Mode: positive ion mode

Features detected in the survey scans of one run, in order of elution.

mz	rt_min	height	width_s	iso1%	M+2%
633.615	14.75	6.1e0	4	-	-
674.653	14.75	5.1e0	4	-	-
549.523	14.75	4.1e0	9	-	-
117.966	14.76	9.1e0	7	-	-
154.965	14.76	7.1e0	5	-	-
112.966	14.76	6.1e0	4	-	-
558.505	14.76	6.1e0	3	-	-
382.308	14.76	5.1e0	3	-	-
464.430	14.77	6.1e0	4	-	-
100.957	14.77	6.1e0	6	-	-
167.985	14.77	4.1e0	4	-	-
552.558	14.77	1.4e1	4	-	-
146.984	14.77	1.0e1	10	-	-
634.651	14.77	9.1e0	3	-	-
114.014	14.78	1.5e1	9	-	-
287.908	14.78	7.1e0	8	-	-
341.892	14.78	4.1e0	4	-	-
245.888	14.79	3.5e1	7	-	-
142.993	14.79	2.8e1	7	-	-
624.648	14.79	1.1e1	4	-	-
137.967	14.79	8.1e0	6	-	-
603.560	14.79	6.1e0	4	-	-
448.259	14.80	1.5e1	5	-	-
482.464	14.80	1.5e1	3	-	-
140.966	14.80	1.2e1	3	-	-
622.648	14.81	1.0e1	4	-	-
502.414	14.81	5.1e0	4	-	-
207.025	14.81	5.1e0	6	-	-
113.018	14.82	3.6e1	18	-	-
182.195	14.82	9.1e0	5	-	-
282.281	14.82	2.9e1	4	-	-
101.969	14.83	8.1e0	8	-	-
525.539	14.83	5.1e0	4	-	-
144.984	14.84	1.9e1	5	-	-
103.964	14.84	7.1e0	4	-	-
550.552	14.85	2.0e1	7	-	-
552.550	14.85	1.5e1	4	-	-
608.622	14.85	1.2e1	6	-	-
167.986	14.85	7.1e0	2	-	-
111.947	14.85	5.1e0	6	-	-
223.992	14.86	3.2e1	9	-	-
448.269	14.86	9.0e0	5	-	-
113.519	14.86	6.1e0	3	-	-
646.644	14.87	1.0e1	6	-	-
637.635	14.87	1.0e1	7	-	-
113.966	14.87	1.0e1	4	-	-
140.470	14.87	1.0e1	3	-	-
188.978	14.87	1.0e1	5	-	-
145.957	14.88	3.3e1	6	-	-
102.127	14.88	1.4e1	3	-	-
536.517	14.88	1.3e1	3	-	-
519.494	14.88	8.1e0	6	-	-
256.914	14.89	1.4e1	3	-	-
576.566	14.90	1.4e1	4	-	-
154.973	14.90	1.3e1	3	-	-
556.592	14.90	7.1e0	5	-	-
110.021	14.91	2.1e1	6	-	-
505.256	14.91	1.9e1	6	-	-
606.594	14.91	1.1e1	6	-	-
561.533	14.91	6.1e0	3	-	-
539.204	14.92	1.9e1	4	-	-
552.544	14.93	1.3e1	6	-	-
100.958	14.93	1.1e1	5	-	-
582.596	14.93	1.0e1	6	-	-
509.497	14.93	9.1e0	5	-	-
656.624	14.93	8.4e0	4	-	-
534.520	14.93	1.6e1	3	-	-
482.485	14.93	1.5e1	4	-	-
102.511	14.93	9.1e0	4	-	-
108.964	14.95	5.1e0	6	-	-
510.511	14.96	2.0e1	11	-	-
111.114	14.96	5.1e0	5	-	-
507.277	14.97	1.7e1	5	-	-
596.611	14.97	8.1e0	4	-	-
490.441	14.97	5.1e0	4	-	-
241.885	14.98	3.0e1	11	-	-
101.011	14.98	1.9e1	4	-	-
576.550	14.98	1.5e1	6	-	-
554.575	14.98	2.0e1	5	-	-
167.989	14.98	1.3e1	4	-	-
453.791	14.99	1.8e1	3	-	-
534.494	14.99	1.3e1	3	-	-
506.473	14.99	9.2e0	3	-	-
314.280	14.99	9.1e0	4	-	-
465.265	15.00	2.2e1	5	-	-
602.585	15.00	1.2e1	6	-	-
165.991	15.01	2.9e1	7	-	-
114.019	15.01	2.2e1	8	-	-
580.577	15.01	2.0e1	3	-	-
558.495	15.01	1.0e1	4	-	-
103.962	15.01	9.1e0	5	-	-
187.976	15.01	6.1e0	3	-	-
548.525	15.03	3.1e1	9	-	-
110.020	15.03	2.5e1	8	-	-
510.500	15.03	2.0e1	4	-	-
526.536	15.03	1.8e1	5	-	-
100.959	15.03	1.4e1	2	-	-
111.911	15.03	9.1e0	5	-	-
542.554	15.03	7.1e0	6	-	-
137.968	15.04	1.4e1	10	-	-
124.962	15.04	1.1e1	3	-	-
131.534	15.04	7.1e0	10	-	-
579.582	15.04	1.4e1	6	-	-
607.619	15.04	9.1e0	5	-	-
111.281	15.04	6.1e0	6	-	-
522.513	15.05	2.3e1	12	48	-
256.923	15.05	2.0e1	5	-	-
509.504	15.05	1.3e1	5	-	-
616.609	15.05	1.2e1	5	-	-
113.967	15.06	2.0e1	9	-	-
482.466	15.06	1.9e1	7	-	-
138.984	15.08	2.8e1	3	-	-
244.890	15.08	2.5e1	11	-	-
618.596	15.08	1.8e1	9	-	-
480.451	15.08	1.3e1	7	-	-
541.212	15.08	1.1e1	3	-	-
167.992	15.09	1.4e1	4	-	-
608.604	15.09	1.8e1	3	-	-
646.624	15.09	1.4e1	3	-	-
589.559	15.09	9.6e0	2	-	-
554.447	15.10	1.1e1	4	-	-
593.610	15.10	8.1e0	4	-	-
100.118	15.10	5.1e0	3	-	-
217.102	15.10	4.1e0	5	-	-
117.965	15.11	2.6e1	8	-	-
113.972	15.11	2.2e1	5	-	-
606.609	15.11	1.9e1	11	-	-
538.543	15.11	1.8e1	3	-	-
247.884	15.11	1.0e1	5	-	-
109.521	15.11	6.2e0	4	-	-
604.594	15.12	1.9e1	4	-	-
715.216	15.12	1.7e1	6	-	-
285.911	15.12	1.0e1	10	-	-
138.979	15.13	3.0e1	7	-	-
496.488	15.13	2.2e1	4	-	-
552.563	15.13	2.1e1	4	52	-
634.631	15.14	2.3e1	6	-	-
512.511	15.14	1.9e1	6	-	-
650.644	15.14	1.6e1	6	-	-
506.481	15.14	1.5e1	4	-	-
607.611	15.14	1.2e1	5	-	-
579.568	15.14	9.1e0	5	-	-
613.549	15.14	5.1e0	4	-	-
590.578	15.15	2.4e1	4	-	-
156.995	15.15	1.9e1	7	-	-
574.544	15.15	1.8e1	6	-	-
113.517	15.15	1.6e1	7	-	-
169.985	15.15	9.1e0	3	-	-
702.539	15.15	5.1e0	2	-	-
146.984	15.16	2.5e1	18	-	-
566.582	15.17	2.1e1	5	-	-
494.823	15.17	2.1e1	7	-	-
101.968	15.17	1.5e1	7	-	-
619.619	15.17	1.0e1	3	-	-
170.101	15.17	8.1e0	8	-	-
650.657	15.18	1.8e1	6	-	-
183.968	15.18	1.5e1	6	-	-
565.563	15.19	2.1e1	4	-	-
588.552	15.19	1.7e1	5	-	-
402.821	15.19	1.2e1	3	-	-
495.872	15.19	6.1e0	6	-	-
165.998	15.20	3.7e1	5	-	-
146.980	15.20	2.2e1	5	-	-
520.488	15.20	1.7e1	3	-	-
101.968	15.20	1.5e1	7	-	-
605.588	15.20	1.5e1	5	-	-
498.497	15.20	9.8e0	5	-	-
100.962	15.20	2.6e1	11	-	-
590.566	15.20	2.1e1	4	-	-
678.666	15.20	1.4e1	4	-	-
508.278	15.20	8.1e0	6	-	-
110.019	15.21	2.9e1	15	-	-
608.623	15.21	1.8e1	5	-	-
137.971	15.21	1.4e1	5	-	-
314.286	15.21	6.1e0	6	-	-
538.536	15.22	2.9e1	8	-	-
690.690	15.22	1.2e1	4	-	-
112.975	15.22	1.0e1	8	-	-
611.656	15.22	7.7e0	5	-	-
498.518	15.23	1.5e1	2	-	-
537.536	15.23	1.5e1	5	-	-
533.506	15.23	6.1e0	4	-	-
142.992	15.24	3.7e1	10	-	-
282.916	15.24	1.0e1	8	-	-
185.990	15.24	1.0e1	4	-	-
313.282	15.25	3.1e1	2	-	-
113.520	15.25	2.0e1	10	-	-
526.526	15.25	1.4e1	4	-	-
146.988	15.26	2.4e1	4	-	-
702.695	15.26	1.3e1	4	-	-
542.579	15.26	1.2e1	10	-	-
102.087	15.26	1.2e1	7	-	-
612.652	15.26	1.1e1	5	-	-
674.670	15.26	1.4e1	4	-	-
524.526	15.27	2.8e1	5	-	-
594.602	15.27	2.7e1	6	-	-
534.515	15.27	2.1e1	5	-	-
666.666	15.27	1.0e1	3	-	-
591.570	15.27	9.1e0	4	-	-
117.962	15.28	2.3e1	14	-	-
630.606	15.28	1.9e1	7	-	-
520.489	15.28	1.7e1	3	-	-
541.561	15.28	1.0e1	5	-	-
568.206	15.28	9.1e0	3	-	-
589.572	15.28	9.1e0	5	-	-
682.628	15.28	8.1e0	4	-	-
662.656	15.29	1.8e1	6	-	-
137.965	15.29	1.5e1	3	-	-
100.956	15.29	1.5e1	2	-	-
535.519	15.29	1.4e1	10	-	-
579.566	15.29	1.4e1	4	-	-
111.684	15.29	8.1e0	2	-	-
733.652	15.29	4.1e0	4	-	-
632.603	15.30	2.0e1	7	-	-
635.644	15.30	1.5e1	9	-	-
482.476	15.30	1.4e1	7	-	-
598.556	15.30	1.2e1	4	-	-
114.018	15.31	2.7e1	33	-	-
594.281	15.31	1.0e1	5	-	-
552.565	15.31	2.9e1	5	-	-
614.571	15.31	1.8e1	6	-	-
672.649	15.31	1.2e1	7	-	-
256.921	15.32	2.3e1	9	-	-
549.532	15.32	1.6e1	5	-	-
109.520	15.32	9.1e0	8	-	-
629.613	15.32	9.1e0	3	-	-
462.404	15.32	5.1e0	7	-	-
608.611	15.33	3.1e1	6	-	-
620.625	15.33	2.9e1	5	-	-
510.509	15.33	2.3e1	6	-	-
110.021	15.33	1.9e1	4	-	-
496.492	15.33	1.6e1	6	-	-
187.990	15.33	7.1e0	7	-	-
590.569	15.34	2.5e1	7	-	-
157.086	15.34	1.1e1	6	-	-
112.114	15.34	9.1e0	4	-	-
102.091	15.34	8.1e0	4	-	-
554.563	15.35	2.4e1	3	-	-
660.650	15.35	2.2e1	4	-	-
624.654	15.35	1.9e1	5	-	-
628.592	15.35	1.3e1	6	-	-
436.348	15.35	8.1e0	4	-	-
636.637	15.36	2.6e1	4	-	-
676.682	15.36	1.7e1	5	-	-
554.444	15.36	1.0e1	5	-	-
576.544	15.37	2.5e1	10	-	-
241.891	15.37	2.0e1	4	-	-
113.516	15.37	1.3e1	6	-	-
101.012	15.37	3.5e1	24	-	-
592.594	15.37	3.0e1	3	-	-
580.577	15.37	2.5e1	10	-	-
554.571	15.37	2.2e1	4	-	-
183.966	15.37	1.2e1	5	-	-
692.635	15.38	3.5e1	3	-	-
564.549	15.38	3.0e1	3	-	-
588.561	15.38	2.3e1	4	-	-
125.970	15.38	1.3e1	3	-	-
700.681	15.38	9.1e0	5	-	-
562.541	15.39	2.7e1	9	-	-
520.497	15.39	2.4e1	9	-	-
102.514	15.39	1.4e1	7	-	-
240.894	15.39	8.1e0	4	-	-
172.990	15.39	7.0e0	3	-	-
100.961	15.40	1.8e1	8	-	-
664.688	15.40	1.5e1	6	-	-
691.690	15.40	1.2e1	3	-	-
287.918	15.40	6.1e0	4	-	-
142.997	15.41	3.2e1	4	-	-
114.018	15.41	2.7e1	33	-	-
548.518	15.41	2.5e1	10	-	-
549.519	15.41	1.9e1	5	-	-
247.884	15.41	1.2e1	6	-	-
137.969	15.41	1.2e1	5	-	-
274.905	15.41	8.1e0	5	-	-
552.562	15.42	3.4e1	4	-	-
594.599	15.42	2.7e1	8	-	-
117.966	15.42	1.3e1	2	-	-
732.730	15.42	9.1e0	4	-	-
620.609	15.42	2.6e1	8	-	-
650.661	15.42	2.0e1	3	-	-
532.484	15.42	1.9e1	8	-	-
313.277	15.42	1.8e1	5	-	-
111.784	15.42	7.1e0	4	-	-
646.625	15.43	2.2e1	8	-	-
512.525	15.43	2.1e1	10	-	-
110.022	15.43	1.8e1	6	-	-
527.530	15.43	1.4e1	2	-	-
658.642	15.43	1.4e1	3	-	-
100.956	15.43	1.2e1	9	-	-
136.025	15.43	9.1e0	8	-	-
110.925	15.43	8.1e0	6	-	-
660.645	15.44	2.0e1	4	-	-
591.571	15.44	1.9e1	4	-	-
217.105	15.44	1.1e1	3	-	-
109.521	15.44	9.1e0	7	-	-
744.744	15.44	4.1e0	4	-	-
256.912	15.45	2.0e1	4	-	-
656.605	15.45	1.5e1	4	-	-
542.575	15.45	1.4e1	4	-	-
470.477	15.45	1.2e1	4	-	-
343.811	15.45	1.1e1	4	-	-
105.953	15.45	8.1e0	5	-	-
170.097	15.45	7.1e0	6	-	-
101.010	15.46	3.5e1	4	-	-
614.569	15.46	2.1e1	3	-	-
285.912	15.46	1.1e1	8	-	-
589.554	15.47	1.9e1	6	-	-
583.603	15.47	1.2e1	5	-	-
535.510	15.47	1.1e1	6	-	-
729.712	15.47	6.1e0	5	-	-
534.518	15.48	2.2e1	7	-	-
553.567	15.48	2.1e1	4	-	-
302.906	15.48	1.4e1	8	-	-
608.618	15.49	2.8e1	5	-	-
620.623	15.49	2.5e1	4	-	-
648.650	15.49	2.4e1	6	-	-
537.517	15.49	1.9e1	6	-	-
551.535	15.49	1.9e1	7	-	-
631.603	15.49	1.3e1	4	-	-
493.461	15.49	6.1e0	3	-	-
664.671	15.50	2.2e1	6	-	-
659.627	15.50	1.2e1	5	-	-
142.993	15.52	2.9e1	4	-	-
602.564	15.52	2.4e1	3	-	-
286.911	15.52	2.4e1	6	-	-
507.281	15.52	2.1e1	6	-	-
688.684	15.52	1.8e1	6	-	-
600.552	15.52	1.7e1	7	-	-
560.521	15.53	2.2e1	6	-	-
183.964	15.53	1.4e1	6	-	-
113.517	15.53	9.1e0	9	-	-
215.894	15.53	6.1e0	4	-	-
536.528	15.53	2.7e1	3	-	-
102.131	15.53	2.0e1	12	-	-
167.992	15.53	1.4e1	6	-	-
927.267	15.53	1.3e1	6	-	-
684.656	15.53	1.1e1	5	-	-
584.612	15.53	1.1e1	4	-	-
102.510	15.53	9.4e0	14	-	-
562.541	15.54	3.4e1	8	-	-
549.518	15.54	1.8e1	13	-	-
240.897	15.54	1.0e1	6	-	-
615.588	15.54	1.0e1	5	-	-
550.528	15.55	3.6e1	4	-	-
117.964	15.55	1.8e1	8	-	-
532.493	15.55	1.5e1	4	-	-
575.535	15.55	1.3e1	5	-	-
101.969	15.55	9.1e0	7	-	-
110.960	15.55	9.0e0	4	-	-
105.958	15.55	8.1e0	9	-	-
471.338	15.55	8.1e0	4	-	-
598.544	15.56	1.2e1	3	-	-
699.671	15.56	9.9e0	4	-	-
604.574	15.57	3.2e1	5	-	-
624.651	15.57	2.5e1	4	52	-
647.651	15.57	1.6e1	4	-	-
642.589	15.57	1.2e1	5	-	-
660.635	15.58	2.5e1	4	-	-
648.656	15.58	2.5e1	3	-	-
644.625	15.58	2.0e1	5	-	-
649.662	15.58	1.7e1	11	-	-
548.518	15.59	3.5e1	7	-	-
564.547	15.59	3.4e1	4	-	-
565.560	15.59	2.3e1	6	-	-
453.793	15.59	2.1e1	5	-	-
608.626	15.59	3.0e1	5	-	-
512.516	15.59	2.4e1	4	-	-
534.512	15.59	2.2e1	9	-	-
563.538	15.59	2.2e1	5	-	-
662.661	15.60	2.2e1	8	-	-
675.657	15.60	1.9e1	4	-	-
601.555	15.60	1.8e1	4	-	-
541.554	15.60	1.6e1	4	-	-
605.570	15.60	1.6e1	5	-	-
639.650	15.60	1.3e1	5	-	-
113.968	15.60	1.3e1	9	-	-
511.490	15.60	1.3e1	5	-	-
245.888	15.61	3.6e1	5	-	-
138.982	15.61	2.5e1	7	-	-
637.654	15.61	1.8e1	6	-	-
539.547	15.61	1.8e1	4	-	-
928.229	15.61	1.2e1	7	-	-
112.969	15.61	1.0e1	5	-	-
468.465	15.61	1.0e1	6	-	-
482.474	15.62	1.8e1	6	-	-
575.528	15.62	1.7e1	4	-	-
496.483	15.62	1.5e1	5	-	-
273.167	15.62	1.3e1	7	-	-
140.961	15.62	1.1e1	4	-	-
468.450	15.62	1.0e1	5	-	-
102.089	15.62	9.0e0	5	-	-
580.587	15.63	3.6e1	4	-	-
608.612	15.63	3.2e1	7	-	-
497.495	15.63	1.1e1	3	-	-
524.519	15.64	3.1e1	4	-	-
614.547	15.64	1.7e1	7	-	-
102.004	15.64	8.1e0	4	-	-
610.622	15.64	2.8e1	4	-	-
602.563	15.64	1.9e1	5	-	-
117.958	15.64	1.5e1	4	-	-
